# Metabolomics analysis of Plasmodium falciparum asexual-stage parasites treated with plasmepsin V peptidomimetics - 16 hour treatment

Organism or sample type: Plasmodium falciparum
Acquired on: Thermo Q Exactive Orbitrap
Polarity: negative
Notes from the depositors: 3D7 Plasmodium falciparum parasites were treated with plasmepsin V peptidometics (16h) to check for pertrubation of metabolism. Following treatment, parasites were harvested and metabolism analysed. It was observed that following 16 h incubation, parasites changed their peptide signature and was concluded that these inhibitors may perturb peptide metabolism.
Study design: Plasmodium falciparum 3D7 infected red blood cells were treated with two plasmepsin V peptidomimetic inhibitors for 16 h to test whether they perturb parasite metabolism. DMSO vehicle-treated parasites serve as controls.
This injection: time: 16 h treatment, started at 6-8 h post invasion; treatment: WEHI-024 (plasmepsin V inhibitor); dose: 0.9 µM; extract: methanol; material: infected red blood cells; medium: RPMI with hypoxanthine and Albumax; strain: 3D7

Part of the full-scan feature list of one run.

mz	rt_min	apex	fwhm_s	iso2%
481.965	9.71	1.0e5	11	-
170.997	9.71	9.0e4	16	-
100.993	9.71	8.3e4	26	-
806.812	9.71	8.1e4	9	-
376.000	9.71	7.6e4	12	-
654.156	9.71	6.7e4	34	-
415.184	9.73	2.8e5	16	-
633.177	9.73	1.6e5	39	-
206.959	9.73	9.3e4	9	-
700.847	9.73	9.0e4	11	-
100.979	9.73	8.3e4	13	-
188.954	9.74	9.4e4	7	-
310.029	9.74	7.8e4	10	-
237.045	9.74	6.6e4	7	-
116.935	9.76	8.1e4	20	-
119.050	9.77	7.6e4	8	-
587.929	9.77	7.1e4	14	-
722.794	9.77	6.3e4	7	-
227.202	9.77	6.1e4	20	-
577.969	9.77	5.9e4	13	-
147.045	9.79	1.0e5	12	-
596.833	9.79	6.9e4	7	-
490.869	9.80	1.7e5	14	-
284.268	9.80	6.6e4	19	-
263.981	9.82	1.1e5	14	-
514.898	9.84	1.0e5	9	-
320.932	9.84	8.9e4	8	-
457.884	9.84	8.7e4	17	-
238.002	9.84	8.3e4	8	-
405.403	9.84	7.7e4	5	-
426.896	9.84	7.6e4	8	-
100.998	9.84	6.2e4	8	-
437.887	9.85	3.2e5	14	-
315.960	9.85	2.5e5	9	-
580.871	9.85	2.3e5	13	-
388.938	9.85	1.9e5	11	-
686.836	9.85	9.3e4	9	-
527.888	9.85	8.5e4	9	-
578.918	9.85	7.6e4	15	-
422.425	9.85	7.1e4	5	-
